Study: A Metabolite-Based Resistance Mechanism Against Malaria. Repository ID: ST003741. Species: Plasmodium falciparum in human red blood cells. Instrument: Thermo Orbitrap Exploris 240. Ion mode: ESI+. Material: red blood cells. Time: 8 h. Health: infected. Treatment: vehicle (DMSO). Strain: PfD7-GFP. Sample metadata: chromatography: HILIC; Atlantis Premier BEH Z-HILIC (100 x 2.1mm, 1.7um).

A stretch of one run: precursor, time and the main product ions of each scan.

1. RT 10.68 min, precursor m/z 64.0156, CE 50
strong (>30%): 49.8695 56.2158

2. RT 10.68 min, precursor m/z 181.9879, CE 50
strong (>30%): 66.1858 70.0649 86.5487 97.0761 139.1233

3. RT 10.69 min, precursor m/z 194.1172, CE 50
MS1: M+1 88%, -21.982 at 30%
strong (>30%): 135.0438 194.1174
medium (5-30%): 58.0650 107.0493 176.0689

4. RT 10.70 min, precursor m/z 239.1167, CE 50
strong (>30%): 88.0759 89.0598 112.0997 131.1178 152.0380

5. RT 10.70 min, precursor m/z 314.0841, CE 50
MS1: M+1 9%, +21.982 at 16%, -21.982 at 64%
strong (>30%): 55.6048 66.5851 76.7443 123.8965 125.2793 136.7225 136.8629 154.2189 183.0652 216.3831

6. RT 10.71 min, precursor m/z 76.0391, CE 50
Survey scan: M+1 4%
strong (>30%): 73.8710 76.0396

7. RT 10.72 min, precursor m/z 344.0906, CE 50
strong (>30%): 69.3764 101.8042 103.9214 320.7614 344.0914

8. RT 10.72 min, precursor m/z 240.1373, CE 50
strong (>30%): 53.3941 53.4700 57.2789 68.9504 76.6331 109.3247 123.9431 155.2169 174.5948 195.0807 229.5621

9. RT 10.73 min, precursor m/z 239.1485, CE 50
strong (>30%): 70.0651 88.0752 89.0600 97.0391 131.1183 145.9329 152.0364

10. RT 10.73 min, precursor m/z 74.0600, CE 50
strong (>30%): 46.0650
medium (5-30%): 74.0601

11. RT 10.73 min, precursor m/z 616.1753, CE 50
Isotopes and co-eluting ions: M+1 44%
strong (>30%): 498.1496 557.1649 616.1816
medium (5-30%): 88.0553 189.1472 279.0836 461.2670 497.1422

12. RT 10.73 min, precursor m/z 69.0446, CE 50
strong (>30%): 69.0447
medium (5-30%): 47.2234 54.3623 56.4737

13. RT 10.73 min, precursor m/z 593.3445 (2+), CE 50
strong (>30%): 132.6653 166.1598 195.0720 214.5865 218.5469 226.4479 243.8600 289.8928 326.2762 475.4464 1101.8401

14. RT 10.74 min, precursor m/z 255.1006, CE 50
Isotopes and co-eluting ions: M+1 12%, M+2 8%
strong (>30%): 52.1434 70.5145 74.3555 121.3528 199.1538 207.0776 255.1024

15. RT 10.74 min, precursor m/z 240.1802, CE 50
strong (>30%): 57.5019 57.6309 62.7762 71.5231 84.9873 195.0801

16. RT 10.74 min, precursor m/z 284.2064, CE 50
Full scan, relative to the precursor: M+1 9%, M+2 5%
strong (>30%): 80.9167 87.1199 95.0456 139.1113 153.0196

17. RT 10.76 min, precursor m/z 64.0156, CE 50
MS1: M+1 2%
strong (>30%): 44.8001

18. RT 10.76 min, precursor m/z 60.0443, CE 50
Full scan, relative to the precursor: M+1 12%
strong (>30%): 43.0178 60.0443
weak (<5%): 42.0338 48.9565

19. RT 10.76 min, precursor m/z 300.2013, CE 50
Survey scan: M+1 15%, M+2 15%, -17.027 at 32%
strong (>30%): 52.2200 59.5989 61.5710 68.9458 112.6302 183.4656

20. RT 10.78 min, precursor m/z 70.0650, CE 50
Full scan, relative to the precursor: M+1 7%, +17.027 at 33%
strong (>30%): 70.0650
medium (5-30%): 53.9299

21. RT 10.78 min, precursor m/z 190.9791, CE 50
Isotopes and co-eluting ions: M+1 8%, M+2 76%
strong (>30%): 43.5528 45.4176 94.5324 101.2712 105.9630 134.8608

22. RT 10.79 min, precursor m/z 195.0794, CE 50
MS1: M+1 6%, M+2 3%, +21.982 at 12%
strong (>30%): 45.0334 195.0781
medium (5-30%): 70.0650 87.0918 89.0599 99.0920

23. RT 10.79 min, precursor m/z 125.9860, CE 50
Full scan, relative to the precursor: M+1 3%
strong (>30%): 45.7390 58.3148 72.7282 75.2086 84.9597 108.0446

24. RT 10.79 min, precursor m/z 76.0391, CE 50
strong (>30%): 41.6774 58.1027 63.1158 76.0393

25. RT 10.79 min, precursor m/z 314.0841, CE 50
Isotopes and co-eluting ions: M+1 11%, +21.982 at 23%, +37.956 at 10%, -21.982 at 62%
strong (>30%): 67.5701 80.9457

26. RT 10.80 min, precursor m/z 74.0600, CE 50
strong (>30%): 46.0651
medium (5-30%): 74.0601

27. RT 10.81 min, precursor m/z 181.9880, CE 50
strong (>30%): 48.8828 50.1335 139.1233

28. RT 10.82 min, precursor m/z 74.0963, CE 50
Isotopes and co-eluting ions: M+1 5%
strong (>30%): 74.0964
medium (5-30%): 46.0651

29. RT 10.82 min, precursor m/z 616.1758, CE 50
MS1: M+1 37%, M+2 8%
strong (>30%): 497.1416 498.1466 557.1674 616.1780
medium (5-30%): 225.8371 483.1311 541.4249

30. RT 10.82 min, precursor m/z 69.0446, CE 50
strong (>30%): 69.0447
medium (5-30%): 50.2961 61.0128

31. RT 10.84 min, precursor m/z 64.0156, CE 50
strong (>30%): 40.1624 40.6228 40.8919 41.6504 41.7432 42.4665 45.1039 45.9483 45.9729 46.0693 47.4704 49.4727 49.8964 51.6402 52.3857 56.8114 56.9349 57.4200 58.4067 60.9674 61.1887

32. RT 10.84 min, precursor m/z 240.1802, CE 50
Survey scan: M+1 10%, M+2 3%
strong (>30%): 116.6501 237.4809

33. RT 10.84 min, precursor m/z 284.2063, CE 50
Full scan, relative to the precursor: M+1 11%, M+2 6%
strong (>30%): 53.2934 64.5181 83.2019 83.3834 90.5290 113.0024 120.3345 190.1211 231.3060

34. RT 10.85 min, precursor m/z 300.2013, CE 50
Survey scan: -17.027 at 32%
strong (>30%): 58.7787 60.6315 71.0330 93.3368 94.0738 158.3509 183.5950 203.2511

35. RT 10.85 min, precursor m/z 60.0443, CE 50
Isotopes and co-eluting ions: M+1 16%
strong (>30%): 43.0178 60.0443
weak (<5%): 42.0337

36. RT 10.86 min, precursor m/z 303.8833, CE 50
strong (>30%): 58.0650 91.0541 212.2377
medium (5-30%): 99.8879

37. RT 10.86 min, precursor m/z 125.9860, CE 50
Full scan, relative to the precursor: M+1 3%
strong (>30%): 63.8527 95.4304 108.0444

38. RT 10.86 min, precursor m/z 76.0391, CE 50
strong (>30%): 48.9978 50.2535 51.8125 58.3894 61.9361 62.4690 76.0398

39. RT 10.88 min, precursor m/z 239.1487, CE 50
strong (>30%): 70.0651 84.0805 88.0757 89.0600 131.1188 152.0379 164.1446

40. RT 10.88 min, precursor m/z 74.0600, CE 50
strong (>30%): 46.0651
medium (5-30%): 74.0602

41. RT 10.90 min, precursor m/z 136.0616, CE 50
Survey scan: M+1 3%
strong (>30%): 136.0619
medium (5-30%): 111.6621

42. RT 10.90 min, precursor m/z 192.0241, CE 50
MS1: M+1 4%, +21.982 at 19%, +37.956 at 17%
strong (>30%): 52.0060 62.9816 172.1881 192.0265

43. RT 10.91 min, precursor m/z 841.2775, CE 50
strong (>30%): 102.9045 110.0712 251.0571 280.9349 625.8713 648.5191

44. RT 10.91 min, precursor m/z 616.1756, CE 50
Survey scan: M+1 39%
strong (>30%): 498.1522 557.1652 616.1819
medium (5-30%): 192.7773 226.0352 462.7922

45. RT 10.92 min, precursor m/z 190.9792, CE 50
strong (>30%): 87.6426 136.2668 141.0766 159.8973

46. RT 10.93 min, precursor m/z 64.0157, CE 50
strong (>30%): 48.2889 53.4459 54.7875

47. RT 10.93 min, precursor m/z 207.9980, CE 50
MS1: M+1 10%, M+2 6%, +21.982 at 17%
strong (>30%): 62.7957 63.6372 82.0747 103.0609 160.2104

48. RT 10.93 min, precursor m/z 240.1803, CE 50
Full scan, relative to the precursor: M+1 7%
strong (>30%): 56.4933 107.2603

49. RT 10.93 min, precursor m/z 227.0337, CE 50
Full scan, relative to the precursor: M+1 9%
strong (>30%): 80.5635 81.7958 95.1702 120.3135 140.0029 192.6231 192.8442

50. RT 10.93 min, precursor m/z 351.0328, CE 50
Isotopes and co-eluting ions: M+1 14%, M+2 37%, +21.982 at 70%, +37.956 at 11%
strong (>30%): 85.0284 98.9740 116.9851 149.9517 159.9902 315.0103

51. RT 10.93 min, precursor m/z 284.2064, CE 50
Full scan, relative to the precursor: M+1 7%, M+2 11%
strong (>30%): 64.5925 64.7154 66.7504 93.7173

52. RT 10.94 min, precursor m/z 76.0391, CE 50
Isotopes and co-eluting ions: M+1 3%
strong (>30%): 52.1324 62.7001 63.2388 65.5742 72.2732 76.0397

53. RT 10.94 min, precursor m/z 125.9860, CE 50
strong (>30%): 49.9688 63.0526 108.0449
medium (5-30%): 55.0573

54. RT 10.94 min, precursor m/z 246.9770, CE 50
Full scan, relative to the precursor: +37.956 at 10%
strong (>30%): 52.1603 84.6836 128.9882 135.3026

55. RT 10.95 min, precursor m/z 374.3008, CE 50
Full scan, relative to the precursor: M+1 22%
strong (>30%): 51.3617 53.5458 54.4889 58.0988 82.1650 118.0697 143.6156 162.4523 165.5950 184.7266 190.8799

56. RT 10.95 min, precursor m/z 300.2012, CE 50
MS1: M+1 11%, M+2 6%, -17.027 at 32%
strong (>30%): 53.5036 114.7872 218.1897

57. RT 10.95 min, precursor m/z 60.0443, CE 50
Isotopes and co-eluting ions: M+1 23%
strong (>30%): 43.0178 60.0444
weak (<5%): 42.0338 45.0031

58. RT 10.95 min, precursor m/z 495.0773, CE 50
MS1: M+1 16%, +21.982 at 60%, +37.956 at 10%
strong (>30%): 84.0444 128.9871 145.0618 148.0600 194.0138 217.9759 240.0188 258.0282 272.1506 274.0883 356.9147

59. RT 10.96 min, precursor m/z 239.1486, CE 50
strong (>30%): 53.0427 70.0652 88.0757 89.0600 131.1183 152.0379

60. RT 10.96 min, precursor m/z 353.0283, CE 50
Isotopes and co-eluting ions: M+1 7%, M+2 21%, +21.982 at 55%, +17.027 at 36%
strong (>30%): 92.9980 118.9805 161.9855 309.0341 317.0070
